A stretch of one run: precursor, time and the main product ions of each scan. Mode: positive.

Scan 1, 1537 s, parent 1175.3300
(340.9938 0.140)
(355.1331 0.287)
(503.1085 0.266)
(797.5948 0.159)
(887.8231 0.142)
(939.1232 0.131)
(1101.6282 0.168)
(1114.6265 0.211)
(1115.5166 0.431)
(1117.8480 0.223)
(1131.3926 0.191)
(1132.0254 0.193)
(1139.2749 0.385)
(1140.2778 0.133)
(1156.8573 1.000)
(1157.5747 0.869)
(1158.4220 0.171)
(1159.4283 0.149)

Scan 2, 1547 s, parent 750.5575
(283.2966 0.090)
(451.3303 0.091)
(479.4382 0.596)
(493.4619 0.432)
(505.5209 0.119)
(507.6059 0.645)
(519.4757 0.141)
(522.4910 0.132)
(535.4798 0.113)
(537.5963 0.090)
(665.4596 0.147)
(690.5402 0.230)
(692.4570 0.116)
(714.6461 0.132)
(715.5886 0.130)
(731.8383 0.269)
(732.7372 1.000)
(733.6027 0.339)

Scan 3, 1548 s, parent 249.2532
(118.1223 0.294)
(132.1580 1.000)
(231.1451 0.131)

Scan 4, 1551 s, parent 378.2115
(95.0856 0.370)
(97.9520 0.290)
(99.0437 1.000)
(100.8746 0.291)
(101.0591 0.556)
(109.1001 0.420)
(115.0757 0.426)
(123.0797 0.539)
(141.0919 0.350)
(142.1000 0.414)
(144.1796 0.295)
(208.0396 0.284)
(360.2354 0.430)
(360.2801 0.329)

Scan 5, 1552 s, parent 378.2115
(99.1251 0.256)
(111.1346 0.110)
(113.1389 0.161)
(125.1344 0.068)
(157.1348 0.172)
(195.2349 0.140)
(248.1514 0.181)
(278.2462 0.074)
(290.2880 0.129)
(302.2151 0.069)
(318.3334 0.285)
(332.2711 0.105)
(334.2322 0.080)
(336.2803 0.115)
(342.3562 0.136)
(343.2337 0.189)
(360.3163 1.000)
(361.3221 0.594)

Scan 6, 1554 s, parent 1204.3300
(280.9835 0.380)
(282.0951 0.113)
(283.1436 0.107)
(325.0682 0.119)
(341.0773 0.284)
(342.2015 0.099)
(342.9891 0.077)
(355.1567 0.604)
(356.0569 0.287)
(357.0744 0.233)
(429.0981 1.000)
(430.0935 0.532)
(431.0688 0.335)
(503.1856 0.381)
(504.1308 0.294)
(505.0908 0.257)
(1186.8304 0.167)
(1187.4634 0.281)

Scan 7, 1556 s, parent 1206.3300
(281.0202 0.465)
(282.0437 0.189)
(283.0816 0.314)
(341.0803 0.290)
(343.0322 0.330)
(355.0696 0.708)
(356.1867 0.395)
(357.1530 0.539)
(429.0705 0.753)
(430.0700 0.668)
(431.1372 1.000)
(432.0618 0.255)
(503.2333 0.325)
(504.1606 0.350)
(505.2133 0.513)
(506.1807 0.205)
(1188.4141 0.304)
(1189.2479 0.394)

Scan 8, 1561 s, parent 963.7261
(291.2513 0.235)
(347.3057 0.134)
(655.6124 1.000)
(945.8670 0.320)
(946.9270 0.074)

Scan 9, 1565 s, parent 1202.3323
(267.1567 0.065)
(281.0970 0.338)
(299.0970 0.072)
(324.9665 0.057)
(341.0697 0.264)
(355.0437 0.664)
(359.0064 0.046)
(369.1252 0.042)
(415.0208 0.072)
(429.0711 1.000)
(503.1108 0.590)
(577.2900 0.047)
(651.2787 0.048)
(1142.1498 0.088)
(1165.9969 0.050)
(1167.0946 0.049)
(1184.1018 0.310)
(1185.1625 0.327)

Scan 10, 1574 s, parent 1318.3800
(603.3729 0.246)
(741.3489 0.177)
(854.1015 0.201)
(874.5261 0.478)
(900.0901 0.346)
(928.4374 0.357)
(965.7054 0.371)
(984.0264 0.260)
(1002.0505 0.374)
(1090.1523 0.365)
(1256.1395 0.238)
(1258.5140 0.229)
(1259.9480 0.747)
(1267.5616 0.466)
(1269.0428 0.191)
(1281.8630 0.353)
(1299.5089 0.884)
(1300.5514 1.000)

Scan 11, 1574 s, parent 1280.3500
(280.9701 0.457)
(282.1555 0.264)
(327.0203 0.264)
(341.0360 0.265)
(343.0728 0.269)
(355.1511 0.817)
(356.1040 0.851)
(357.2074 0.783)
(358.0928 0.327)
(429.0974 0.827)
(430.1577 0.866)
(431.1002 1.000)
(432.1837 0.335)
(503.2210 0.396)
(504.1904 0.494)
(505.1645 0.623)
(506.1703 0.311)
(1263.2356 0.561)

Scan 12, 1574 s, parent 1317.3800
(709.2441 0.136)
(721.5980 0.114)
(761.6656 0.111)
(927.1879 0.129)
(938.8613 0.104)
(996.1042 0.144)
(1029.6873 0.097)
(1041.6156 0.250)
(1131.1161 0.146)
(1162.0267 0.113)
(1184.9150 0.352)
(1199.0786 0.108)
(1232.4801 0.147)
(1247.9558 0.164)
(1279.1317 0.224)
(1299.2363 1.000)
(1300.2211 0.221)
(1308.3190 0.201)

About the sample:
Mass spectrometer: LTQ Velos ETD
Study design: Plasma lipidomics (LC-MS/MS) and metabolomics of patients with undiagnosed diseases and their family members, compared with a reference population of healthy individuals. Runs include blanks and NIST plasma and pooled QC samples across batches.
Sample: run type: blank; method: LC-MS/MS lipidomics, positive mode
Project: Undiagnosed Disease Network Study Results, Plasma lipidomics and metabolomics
